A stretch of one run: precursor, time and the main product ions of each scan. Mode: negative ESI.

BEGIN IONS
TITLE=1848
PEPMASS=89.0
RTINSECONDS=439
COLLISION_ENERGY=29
87.8 6
88.8 100
END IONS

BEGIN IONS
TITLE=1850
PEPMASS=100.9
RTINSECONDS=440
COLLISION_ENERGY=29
72.9 2
81.8 2
100.8 100
END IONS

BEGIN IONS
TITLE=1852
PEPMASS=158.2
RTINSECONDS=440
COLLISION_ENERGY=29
96.9 1
110.9 1
112.9 2
114.1 1
115.1 1
129.0 1
139.0 3
158.1 100
END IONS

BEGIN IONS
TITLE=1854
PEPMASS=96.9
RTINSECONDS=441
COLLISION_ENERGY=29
52.7 3
96.7 100
END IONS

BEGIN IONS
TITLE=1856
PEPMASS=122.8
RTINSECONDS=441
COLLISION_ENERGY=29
59.8 3
77.8 4
94.1 5
103.7 5
104.7 3
123.0 100
END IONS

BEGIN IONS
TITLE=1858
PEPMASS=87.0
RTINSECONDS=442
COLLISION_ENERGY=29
85.9 13
86.7 100
END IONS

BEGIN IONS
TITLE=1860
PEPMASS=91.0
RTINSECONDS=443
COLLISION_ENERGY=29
73.0 1
76.0 1
77.0 1
88.7 1
90.7 100
END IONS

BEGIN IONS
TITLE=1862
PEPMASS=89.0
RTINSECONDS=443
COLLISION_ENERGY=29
70.9 1
88.8 100
END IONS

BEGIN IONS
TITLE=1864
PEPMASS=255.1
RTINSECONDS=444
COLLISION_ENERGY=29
88.7 2
149.1 1
150.7 2
153.1 2
172.1 2
179.2 7
188.9 3
192.1 3
193.0 2
195.1 3
197.1 5
209.1 6
210.1 2
211.1 10
225.1 1
227.3 2
228.2 2
233.9 3
236.0 6
237.1 50
238.0 1
239.4 2
240.6 3
241.8 20
242.4 4
243.1 4
245.6 2
255.1 100
END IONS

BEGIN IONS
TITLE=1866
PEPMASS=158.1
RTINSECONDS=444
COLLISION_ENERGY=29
97.0 1
112.9 3
129.0 1
139.0 3
141.1 1
158.0 100
END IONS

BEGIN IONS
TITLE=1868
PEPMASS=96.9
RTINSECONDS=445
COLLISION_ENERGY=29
52.7 4
96.7 100
END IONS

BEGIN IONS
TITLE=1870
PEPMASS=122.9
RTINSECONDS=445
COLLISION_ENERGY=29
77.9 18
79.8 4
88.9 1
93.9 7
94.9 3
102.8 3
103.9 7
104.9 18
105.7 4
123.0 100
END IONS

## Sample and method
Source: Nicotiana tabacum
Strain: White Burley
Material: leaf
Method: LC-MS negative ion mode, Thermo LTQ
Title: M-CMV infected Nicotiana tabacum
